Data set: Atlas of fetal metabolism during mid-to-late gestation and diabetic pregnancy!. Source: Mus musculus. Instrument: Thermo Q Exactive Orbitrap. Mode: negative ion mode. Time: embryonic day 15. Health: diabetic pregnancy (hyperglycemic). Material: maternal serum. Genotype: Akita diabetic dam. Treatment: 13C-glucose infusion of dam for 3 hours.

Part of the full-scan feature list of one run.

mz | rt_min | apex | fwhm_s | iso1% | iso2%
158.1251 | 8.65 | 2.2e4 | 48 | - | -
184.0711 | 8.65 | 2.0e4 | 19 | - | -
293.1747 | 8.65 | 1.9e4 | 45 | - | -
259.0116 | 8.70 | 1.3e5 | 29 | - | -
172.9563 | 8.70 | 9.5e4 | 23 | - | -
223.0443 | 8.70 | 8.4e4 | 13 | - | -
261.0273 | 8.70 | 7.9e4 | 23 | - | -
189.0025 | 8.70 | 7.7e4 | 20 | - | -
122.9658 | 8.70 | 6.4e4 | 19 | - | -
467.9556 | 8.70 | 5.9e4 | 23 | - | -
198.9526 | 8.70 | 5.5e4 | 29 | - | -
667.2056 | 8.70 | 4.0e4 | 19 | - | -
94.9913 | 8.70 | 3.9e4 | 35 | - | -
258.9196 | 8.70 | 3.8e4 | 19 | - | -
399.0214 | 8.70 | 3.6e4 | 35 | - | -
665.0688 | 8.70 | 3.2e4 | 13 | - | -
117.0540 | 8.70 | 2.8e4 | 64 | - | -
250.0354 | 8.70 | 2.7e4 | 13 | - | -
276.9302 | 8.70 | 2.6e4 | 13 | - | -
206.0450 | 8.70 | 2.5e4 | 16 | - | -
758.0000 | 8.70 | 2.3e4 | 13 | - | -
182.9433 | 8.70 | 2.1e4 | 19 | - | -
310.9985 | 8.70 | 2.0e4 | 16 | - | -
337.0307 | 8.70 | 1.6e4 | 13 | - | -
160.0234 | 8.76 | 5.2e5 | 13 | - | -
398.1283 | 8.76 | 2.9e5 | 16 | 13 | -
307.1497 | 8.76 | 2.8e5 | 19 | 23 | 11
103.0292 | 8.76 | 1.6e5 | 13 | - | -
239.0328 | 8.76 | 1.2e5 | 13 | - | -
313.1698 | 8.76 | 6.3e4 | 16 | - | -
239.1387 | 8.76 | 5.8e4 | 92 | - | -
385.0611 | 8.76 | 4.4e4 | 32 | - | -
182.9791 | 8.76 | 3.1e4 | 23 | - | -
238.1263 | 8.76 | 3.0e4 | 86 | - | -
140.0700 | 8.76 | 2.3e4 | 29 | - | -
238.1070 | 8.76 | 2.1e4 | 32 | - | -
148.0225 | 8.81 | 3.9e5 | 16 | - | -
144.9660 | 8.81 | 1.7e5 | 16 | - | -
144.9923 | 8.81 | 1.6e5 | 13 | - | -
145.0602 | 8.81 | 1.5e5 | 16 | - | -
260.0875 | 8.81 | 6.4e4 | 13 | - | -
200.0186 | 8.81 | 5.8e4 | 13 | - | -
403.0725 | 8.81 | 5.5e4 | 39 | - | -
100.9957 | 8.81 | 4.8e4 | 13 | - | -
101.0120 | 8.81 | 4.5e4 | 19 | - | -
182.9482 | 8.81 | 3.7e4 | 36 | - | -
355.0864 | 8.81 | 2.5e4 | 23 | - | -
114.9564 | 8.81 | 1.9e4 | 13 | - | -
207.0131 | 8.87 | 2.1e5 | 42 | - | -
145.0313 | 8.87 | 1.9e5 | 16 | - | -
274.1397 | 8.87 | 1.6e5 | 13 | - | -
144.9949 | 8.87 | 1.0e5 | 19 | - | -
145.0185 | 8.87 | 9.3e4 | 16 | - | -
451.1238 | 8.87 | 7.3e4 | 13 | - | -
199.0539 | 8.87 | 7.2e4 | 19 | - | -
196.0438 | 8.87 | 6.6e4 | 23 | - | -
305.0975 | 8.87 | 6.2e4 | 13 | - | -
101.0337 | 8.87 | 5.0e4 | 13 | - | -
145.0202 | 8.87 | 3.9e4 | 13 | - | -
184.9877 | 8.87 | 3.7e4 | 86 | - | -
291.0332 | 8.87 | 3.4e4 | 13 | - | -
220.1453 | 8.87 | 2.4e4 | 83 | - | -
94.9545 | 8.87 | 2.4e4 | 45 | - | -
334.8779 | 8.92 | 3.7e5 | 38 | - | -
307.0057 | 8.92 | 3.5e5 | 13 | - | -
288.9953 | 8.92 | 3.3e5 | 16 | - | -
221.0586 | 8.92 | 2.6e5 | 16 | 11 | -
291.0108 | 8.92 | 1.5e5 | 16 | - | -
432.8542 | 8.92 | 1.3e5 | 29 | - | -
145.0061 | 8.92 | 8.9e4 | 16 | - | -
525.9393 | 8.92 | 8.6e4 | 54 | - | -
210.0063 | 8.92 | 7.8e4 | 16 | - | -
406.0321 | 8.92 | 4.9e4 | 48 | - | -
105.0540 | 8.92 | 3.3e4 | 86 | - | -
96.9772 | 8.98 | 4.3e5 | 13 | - | -
96.9710 | 8.98 | 3.6e5 | 20 | - | -
96.9547 | 8.98 | 2.2e5 | 13 | - | -
84.0075 | 8.98 | 2.2e5 | 574 | - | -
118.9498 | 8.98 | 1.9e5 | 48 | - | -
96.9636 | 8.98 | 1.7e5 | 16 | - | -
170.9952 | 8.98 | 1.3e5 | 29 | - | -
194.9078 | 8.98 | 1.2e5 | 13 | - | -
333.0576 | 8.98 | 7.1e4 | 20 | - | -
78.9388 | 8.98 | 7.1e4 | 13 | - | -
194.9950 | 8.98 | 7.0e4 | 13 | - | -
319.0351 | 8.98 | 6.0e4 | 16 | - | -
196.8931 | 8.98 | 5.7e4 | 16 | - | -
78.9647 | 8.98 | 4.2e4 | 16 | - | -
96.0074 | 8.98 | 3.5e4 | 89 | - | -
145.1216 | 8.98 | 3.5e4 | 71 | - | -
182.9285 | 8.98 | 3.4e4 | 51 | - | -
708.7739 | 8.98 | 3.2e4 | 13 | - | -
414.8841 | 8.98 | 2.4e4 | 29 | - | -
111.0183 | 8.98 | 2.2e4 | 71 | - | -
586.8509 | 9.03 | 5.3e5 | 13 | - | -
158.9236 | 9.03 | 4.1e5 | 13 | - | -
356.9669 | 9.03 | 3.0e5 | 19 | - | -
220.8822 | 9.03 | 2.9e5 | 16 | - | -
122.9052 | 9.03 | 2.5e5 | 16 | - | -
684.8276 | 9.03 | 2.4e5 | 13 | - | -
496.8604 | 9.03 | 2.1e5 | 16 | - | -
238.8929 | 9.03 | 1.8e5 | 16 | - | -
427.0049 | 9.03 | 1.7e5 | 48 | - | -
392.9026 | 9.03 | 1.7e5 | 13 | - | -
178.9385 | 9.03 | 1.6e5 | 16 | - | -
308.0560 | 9.03 | 1.3e5 | 48 | - | -
182.9362 | 9.03 | 1.3e5 | 48 | - | -
398.8839 | 9.03 | 1.3e5 | 16 | - | -
782.8041 | 9.03 | 1.2e5 | 13 | - | -
300.8486 | 9.03 | 1.2e5 | 16 | - | -
398.8247 | 9.03 | 1.1e5 | 16 | - | -
336.8691 | 9.03 | 8.1e4 | 19 | - | -
490.8787 | 9.03 | 7.4e4 | 13 | - | -
496.8014 | 9.03 | 7.2e4 | 13 | - | -
791.3163 | 9.03 | 7.0e4 | 13 | - | -
806.7487 | 9.03 | 6.4e4 | 16 | - | -
73.2305 | 9.03 | 5.6e4 | 13 | - | -
78.9655 | 9.03 | 5.6e4 | 13 | - | -
78.9758 | 9.03 | 5.1e4 | 13 | - | -
180.9504 | 9.03 | 5.0e4 | 48 | - | -
495.8637 | 9.03 | 4.7e4 | 16 | - | -
904.7260 | 9.03 | 4.6e4 | 13 | - | -
397.8876 | 9.03 | 4.3e4 | 13 | - | -
93.0329 | 9.03 | 3.4e4 | 92 | - | -
249.1483 | 9.03 | 2.7e4 | 89 | - | -
213.0767 | 9.03 | 2.5e4 | 86 | - | -
100.0388 | 9.03 | 2.3e4 | 26 | - | -
538.8167 | 9.03 | 2.3e4 | 16 | - | -
107.0484 | 9.03 | 1.9e4 | 68 | - | -
122.0312 | 9.03 | 1.8e4 | 42 | - | -
96.9581 | 9.08 | 5.9e5 | 16 | - | -
140.9156 | 9.08 | 5.8e5 | 16 | - | -
510.8584 | 9.08 | 3.6e5 | 26 | - | -
258.9904 | 9.08 | 3.6e5 | 26 | 10 | -
318.8588 | 9.08 | 1.9e5 | 16 | - | -
401.0672 | 9.08 | 1.8e5 | 16 | - | -
608.8350 | 9.08 | 1.8e5 | 26 | - | -
412.8674 | 9.08 | 1.2e5 | 32 | - | -
706.8105 | 9.08 | 1.1e5 | 19 | - | -
510.8416 | 9.08 | 1.0e5 | 26 | 30 | -
277.0319 | 9.08 | 1.0e5 | 16 | - | -
182.9541 | 9.08 | 8.9e4 | 64 | - | -
136.9604 | 9.08 | 7.1e4 | 48 | - | -
804.7833 | 9.08 | 6.7e4 | 16 | - | -
341.0860 | 9.08 | 6.0e4 | 13 | - | -
202.8716 | 9.08 | 5.4e4 | 13 | - | -
80.9635 | 9.08 | 4.8e4 | 45 | - | -
624.7993 | 9.08 | 4.6e4 | 20 | - | -
143.0695 | 9.08 | 3.7e4 | 89 | - | -
902.7579 | 9.08 | 3.6e4 | 13 | - | -
184.9510 | 9.08 | 3.4e4 | 83 | - | -
722.7774 | 9.08 | 2.8e4 | 16 | - | -
250.1436 | 9.08 | 2.3e4 | 61 | - | -
288.0112 | 9.14 | 3.9e5 | 16 | 9 | -
132.9731 | 9.14 | 3.9e5 | 25 | - | -
96.9936 | 9.14 | 2.6e5 | 29 | - | -
385.9876 | 9.14 | 2.1e5 | 16 | - | -
328.9732 | 9.14 | 1.1e5 | 22 | - | -
163.0232 | 9.14 | 9.0e4 | 58 | - | -
336.9521 | 9.14 | 7.0e4 | 13 | - | -
162.9563 | 9.14 | 6.9e4 | 99 | - | -
233.9997 | 9.14 | 6.8e4 | 19 | - | -
730.7537 | 9.14 | 5.8e4 | 23 | - | -
172.0234 | 9.14 | 5.6e4 | 22 | - | -
526.8295 | 9.14 | 4.2e4 | 23 | - | -
356.9978 | 9.14 | 4.1e4 | 19 | - | -
585.0109 | 9.14 | 3.7e4 | 23 | - | -
818.9106 | 9.14 | 2.5e4 | 19 | - | -
826.7624 | 9.14 | 2.0e4 | 23 | - | -
71.0122 | 9.19 | 5.0e5 | 16 | 12 | -
230.9954 | 9.19 | 4.3e5 | 25 | - | -
238.9756 | 9.19 | 3.8e5 | 16 | 14 | -
358.9825 | 9.19 | 3.2e5 | 22 | 11 | -
276.0235 | 9.19 | 2.9e5 | 13 | - | -
510.9915 | 9.19 | 2.1e5 | 38 | - | -
274.0241 | 9.19 | 2.1e5 | 13 | 29 | -
704.9567 | 9.19 | 1.4e5 | 25 | 26 | -
237.9790 | 9.19 | 1.2e5 | 13 | - | -
278.0303 | 9.19 | 1.1e5 | 13 | - | -
534.8015 | 9.19 | 9.3e4 | 32 | - | -
632.7792 | 9.19 | 8.3e4 | 29 | - | -
137.0232 | 9.19 | 7.5e4 | 16 | - | -
487.0346 | 9.19 | 6.7e4 | 29 | - | -
129.9985 | 9.19 | 6.7e4 | 25 | - | -
233.1532 | 9.19 | 6.6e4 | 96 | - | -
504.0085 | 9.19 | 6.5e4 | 35 | - | -
267.0345 | 9.19 | 6.2e4 | 12 | - | -
428.8540 | 9.19 | 6.2e4 | 32 | - | -
601.9849 | 9.19 | 5.8e4 | 29 | - | -
458.8503 | 9.19 | 4.6e4 | 32 | - | -
146.0443 | 9.19 | 4.6e4 | 13 | - | -
185.9975 | 9.19 | 3.7e4 | 22 | - | -
93.0160 | 9.19 | 3.7e4 | 95 | - | -
224.0814 | 9.19 | 3.6e4 | 80 | - | -
424.0468 | 9.19 | 3.4e4 | 16 | - | -
133.9935 | 9.19 | 2.8e4 | 12 | - | -
314.9038 | 9.24 | 4.8e5 | 38 | - | -
133.0269 | 9.24 | 4.4e5 | 12 | - | -
133.0311 | 9.24 | 3.6e5 | 29 | 12 | 28
133.0056 | 9.24 | 3.1e5 | 16 | - | -
118.0119 | 9.24 | 2.8e5 | 9 | - | -
606.9803 | 9.24 | 2.4e5 | 29 | 23 | 16
133.0332 | 9.24 | 2.0e5 | 22 | - | -
133.0040 | 9.24 | 1.6e5 | 19 | - | -
308.9904 | 9.24 | 1.3e5 | 12 | - | -
252.9717 | 9.24 | 1.2e5 | 15 | - | -
114.9884 | 9.24 | 1.0e5 | 16 | - | -
134.0312 | 9.24 | 8.5e4 | 19 | - | -
530.9515 | 9.24 | 7.7e4 | 32 | - | -
350.9480 | 9.24 | 7.4e4 | 12 | - | -
115.0346 | 9.24 | 6.9e4 | 16 | - | -
295.0035 | 9.24 | 6.0e4 | 25 | - | -
154.9945 | 9.24 | 5.1e4 | 12 | - | -
413.0152 | 9.24 | 4.4e4 | 38 | - | -
630.8147 | 9.24 | 4.3e4 | 29 | - | -
374.9456 | 9.24 | 4.2e4 | 19 | - | -
115.0145 | 9.24 | 4.1e4 | 16 | - | -
154.0855 | 9.24 | 3.6e4 | 89 | - | -
802.9332 | 9.24 | 3.3e4 | 23 | - | -
505.9856 | 9.30 | 2.3e5 | 19 | - | -
132.9908 | 9.30 | 1.3e5 | 22 | - | -
524.9810 | 9.30 | 8.9e4 | 45 | - | -
623.9162 | 9.30 | 5.2e4 | 32 | - | -
157.0232 | 9.30 | 5.1e4 | 32 | - | -
272.9461 | 9.30 | 4.9e4 | 22 | - | -
146.0230 | 9.30 | 4.8e4 | 89 | - | -
276.9693 | 9.30 | 4.5e4 | 25 | - | -
553.0952 | 9.30 | 4.4e4 | 16 | - | -
184.9324 | 9.30 | 4.1e4 | 54 | - | -
308.9669 | 9.30 | 3.8e4 | 19 | - | -
394.8442 | 9.30 | 3.0e4 | 19 | - | -
269.2475 | 9.30 | 1.9e4 | 61 | - | -
254.9120 | 9.35 | 4.1e5 | 35 | - | -
216.9268 | 9.35 | 3.2e5 | 48 | - | -
509.0034 | 9.35 | 2.7e5 | 32 | 22 | -
628.9630 | 9.35 | 9.7e4 | 22 | 24 | 25
198.9162 | 9.35 | 7.4e4 | 48 | - | -
112.9593 | 9.35 | 6.3e4 | 96 | - | -
236.9865 | 9.35 | 6.2e4 | 22 | - | -
726.9392 | 9.35 | 5.8e4 | 29 | - | -
316.9526 | 9.35 | 5.7e4 | 19 | - | -
434.8619 | 9.35 | 5.6e4 | 22 | - | -
137.9800 | 9.35 | 4.1e4 | 28 | - | -
330.8778 | 9.35 | 4.1e4 | 38 | - | -
232.9009 | 9.35 | 3.6e4 | 42 | - | -
378.8846 | 9.35 | 3.1e4 | 16 | - | -
255.9117 | 9.35 | 2.4e4 | 22 | - | -
185.0801 | 9.35 | 2.2e4 | 38 | - | -
748.9185 | 9.35 | 1.7e4 | 16 | - | -
182.8976 | 9.40 | 1.2e5 | 25 | - | -
346.9913 | 9.40 | 9.9e4 | 25 | - | -
405.1257 | 9.40 | 9.3e4 | 16 | - | -
336.8857 | 9.40 | 5.6e4 | 22 | - | -
356.8600 | 9.40 | 4.0e4 | 22 | - | -
99.0071 | 9.40 | 3.1e4 | 16 | - | -
182.9278 | 9.40 | 2.9e4 | 22 | - | -
220.8982 | 9.40 | 2.9e4 | 16 | - | -
189.0499 | 9.40 | 2.8e4 | 13 | - | -
503.1021 | 9.40 | 2.8e4 | 13 | - | -
244.9748 | 9.40 | 2.7e4 | 16 | - | -
650.9438 | 9.40 | 2.6e4 | 13 | - | -
348.9964 | 9.40 | 2.5e4 | 22 | - | -
568.9701 | 9.40 | 2.5e4 | 19 | - | -
164.9533 | 9.40 | 2.1e4 | 25 | - | -
307.1497 | 9.45 | 5.2e5 | 16 | 23 | 11
174.9453 | 9.45 | 2.7e5 | 25 | - | -
261.0716 | 9.45 | 2.6e5 | 16 | 11 | -
335.1556 | 9.45 | 2.0e5 | 16 | 21 | -
293.1340 | 9.45 | 1.3e5 | 19 | 21 | -
359.0480 | 9.45 | 1.2e5 | 16 | - | -
530.9856 | 9.45 | 1.1e5 | 22 | 27 | -
313.1698 | 9.45 | 1.1e5 | 16 | - | -
161.0074 | 9.45 | 1.0e5 | 13 | - | -
182.9541 | 9.45 | 8.3e4 | 25 | - | -
304.9900 | 9.45 | 6.9e4 | 16 | - | -
310.1598 | 9.45 | 4.7e4 | 16 | - | -
341.1752 | 9.45 | 4.2e4 | 13 | - | -
187.1070 | 9.45 | 3.9e4 | 13 | - | -
135.0696 | 9.45 | 3.7e4 | 13 | - | -
328.9357 | 9.45 | 3.5e4 | 16 | - | -
823.0636 | 9.45 | 3.5e4 | 25 | 47 | -
94.9914 | 9.45 | 3.2e4 | 22 | - | -
182.9464 | 9.45 | 3.1e4 | 25 | - | -
415.0345 | 9.45 | 3.0e4 | 13 | - | -
532.9739 | 9.45 | 2.6e4 | 22 | - | -
88.9864 | 9.45 | 1.8e4 | 16 | - | -
140.0700 | 9.45 | 1.7e4 | 16 | - | -
124.0388 | 9.45 | 1.6e4 | 19 | - | -
258.9767 | 9.51 | 1.5e5 | 16 | - | -
289.1141 | 9.51 | 1.2e5 | 13 | - | -
217.9748 | 9.51 | 6.0e4 | 19 | - | -
356.0051 | 9.51 | 4.8e4 | 13 | - | -
139.0415 | 9.51 | 4.8e4 | 16 | - | -
312.9921 | 9.51 | 4.8e4 | 32 | - | -
158.9422 | 9.51 | 4.2e4 | 16 | - | -
252.9229 | 9.51 | 4.0e4 | 16 | - | -
314.8785 | 9.51 | 3.7e4 | 16 | - | -
238.9090 | 9.51 | 3.6e4 | 16 | - | -
356.9532 | 9.51 | 3.6e4 | 13 | - | -
448.9861 | 9.51 | 3.6e4 | 16 | - | -
552.9677 | 9.51 | 3.2e4 | 13 | - | -
454.9914 | 9.51 | 2.8e4 | 16 | - | -
210.0234 | 9.51 | 2.6e4 | 13 | - | -
196.9274 | 9.51 | 2.5e4 | 13 | - | -
182.9762 | 9.51 | 2.5e4 | 16 | - | -
314.0176 | 9.51 | 2.5e4 | 16 | - | -
276.8936 | 9.51 | 2.4e4 | 16 | - | -
241.2158 | 9.51 | 2.2e4 | 61 | - | -
198.9528 | 9.51 | 1.7e4 | 13 | - | -
523.0545 | 9.56 | 2.0e5 | 13 | - | -
335.0332 | 9.56 | 1.7e5 | 19 | 19 | -
152.9845 | 9.56 | 1.3e5 | 16 | - | -
432.9746 | 9.56 | 1.3e5 | 29 | - | -
413.0260 | 9.56 | 7.7e4 | 42 | - | -
182.9953 | 9.56 | 7.3e4 | 45 | - | -
298.0447 | 9.56 | 6.4e4 | 13 | - | -
627.1099 | 9.56 | 6.1e4 | 16 | 43 | -
725.0886 | 9.56 | 5.7e4 | 22 | 47 | -
312.9036 | 9.56 | 4.4e4 | 29 | - | -
193.0248 | 9.56 | 3.8e4 | 19 | - | -
134.9867 | 9.56 | 3.8e4 | 13 | - | -
172.9564 | 9.56 | 3.4e4 | 19 | - | -
158.1251 | 9.56 | 2.1e4 | 25 | - | -
552.9328 | 9.56 | 2.0e4 | 19 | - | -
156.0424 | 9.56 | 1.4e4 | 16 | - | -
431.0142 | 9.61 | 2.7e5 | 22 | 14 | 61
157.0199 | 9.61 | 2.3e5 | 47 | 10 | -
192.0214 | 9.61 | 1.1e5 | 54 | - | -
369.0039 | 9.61 | 3.3e4 | 22 | - | -
102.0365 | 9.61 | 3.2e4 | 22 | - | -
449.1499 | 9.67 | 1.5e5 | 16 | - | -
499.1030 | 9.67 | 1.2e5 | 16 | - | -
182.9879 | 9.67 | 1.2e5 | 45 | - | -
246.9907 | 9.67 | 1.1e5 | 32 | - | -
182.9340 | 9.67 | 1.1e5 | 39 | - | -
199.9678 | 9.67 | 9.0e4 | 32 | - | -
145.0541 | 9.72 | 6.0e5 | 12 | - | -
351.0133 | 9.72 | 4.8e5 | 15 | - | -
605.1408 | 9.72 | 4.5e5 | 22 | - | -
352.0127 | 9.72 | 3.8e5 | 15 | - | -
368.0579 | 9.72 | 1.7e5 | 12 | - | -
626.0922 | 9.72 | 1.5e5 | 19 | - | -
175.5020 | 9.72 | 1.2e5 | 12 | - | -
123.0390 | 9.77 | 4.9e5 | 22 | - | -
145.0291 | 9.77 | 4.9e5 | 12 | - | -
159.1122 | 9.77 | 3.7e5 | 19 | - | -
145.0134 | 9.77 | 3.5e5 | 19 | - | -
607.1292 | 9.77 | 3.0e5 | 25 | - | -
102.0180 | 9.77 | 2.7e5 | 19 | - | -
145.0600 | 9.77 | 2.5e5 | 15 | - | -
625.0917 | 9.77 | 1.9e5 | 12 | - | -
173.4952 | 9.77 | 1.4e5 | 22 | - | -
583.0078 | 9.77 | 1.4e5 | 16 | - | -
176.9986 | 9.77 | 1.2e5 | 12 | - | -
636.0837 | 9.77 | 1.1e5 | 25 | - | -
87.0298 | 9.77 | 9.5e4 | 19 | - | -
115.0384 | 9.77 | 6.8e4 | 448 | - | -
158.0440 | 9.82 | 6.0e5 | 12 | - | -
231.0605 | 9.82 | 5.7e5 | 12 | - | -
913.2076 | 9.82 | 5.5e5 | 15 | 43 | -
86.0231 | 9.82 | 5.4e5 | 13 | - | -
291.9508 | 9.82 | 5.1e5 | 15 | - | -
173.0551 | 9.82 | 4.6e5 | 12 | - | -
277.0665 | 9.82 | 4.5e5 | 12 | - | -
100.0387 | 9.82 | 4.4e5 | 16 | - | -
157.0602 | 9.82 | 4.3e5 | 12 | - | -
215.0659 | 9.82 | 3.8e5 | 19 | - | -
157.0965 | 9.82 | 2.9e5 | 19 | - | -
129.0652 | 9.82 | 2.8e5 | 12 | - | -
185.0552 | 9.82 | 2.6e5 | 16 | - | -
73.0214 | 9.82 | 2.5e5 | 19 | - | -
233.0763 | 9.82 | 2.5e5 | 12 | - | -
243.5062 | 9.82 | 2.5e5 | 19 | - | -
247.0554 | 9.82 | 2.3e5 | 19 | - | -
132.0467 | 9.82 | 2.2e5 | 15 | - | -
497.0415 | 9.82 | 2.2e5 | 19 | - | -
217.0816 | 9.82 | 2.2e5 | 12 | - | -
171.0759 | 9.82 | 2.1e5 | 12 | - | -
201.0502 | 9.82 | 2.0e5 | 15 | - | -
245.0770 | 9.82 | 2.0e5 | 19 | - | -
141.0652 | 9.82 | 1.7e5 | 19 | - | -
98.0231 | 9.82 | 1.6e5 | 19 | - | -
223.4849 | 9.82 | 1.5e5 | 22 | - | -
640.0877 | 9.82 | 1.4e5 | 16 | - | -
582.7919 | 9.82 | 1.3e5 | 22 | - | -
185.9976 | 9.82 | 1.3e5 | 19 | - | -
496.0403 | 9.82 | 9.8e4 | 25 | - | -
129.0904 | 9.82 | 8.3e4 | 55 | - | -
127.0496 | 9.82 | 7.6e4 | 22 | - | -
291.1229 | 9.87 | 5.9e5 | 16 | - | -
291.1595 | 9.87 | 3.7e5 | 19 | - | -
347.9993 | 9.87 | 3.3e5 | 25 | - | -
182.9577 | 9.87 | 1.8e5 | 35 | - | -
145.0491 | 9.87 | 1.2e5 | 22 | - | -
145.0960 | 9.87 | 9.8e4 | 19 | - | -
171.1374 | 9.87 | 9.6e4 | 62 | - | -
152.0336 | 9.87 | 7.7e4 | 505 | - | -
199.1687 | 9.87 | 7.2e4 | 226 | - | -
897.2372 | 9.92 | 3.0e5 | 25 | - | -
291.0451 | 9.92 | 2.5e5 | 16 | - | -
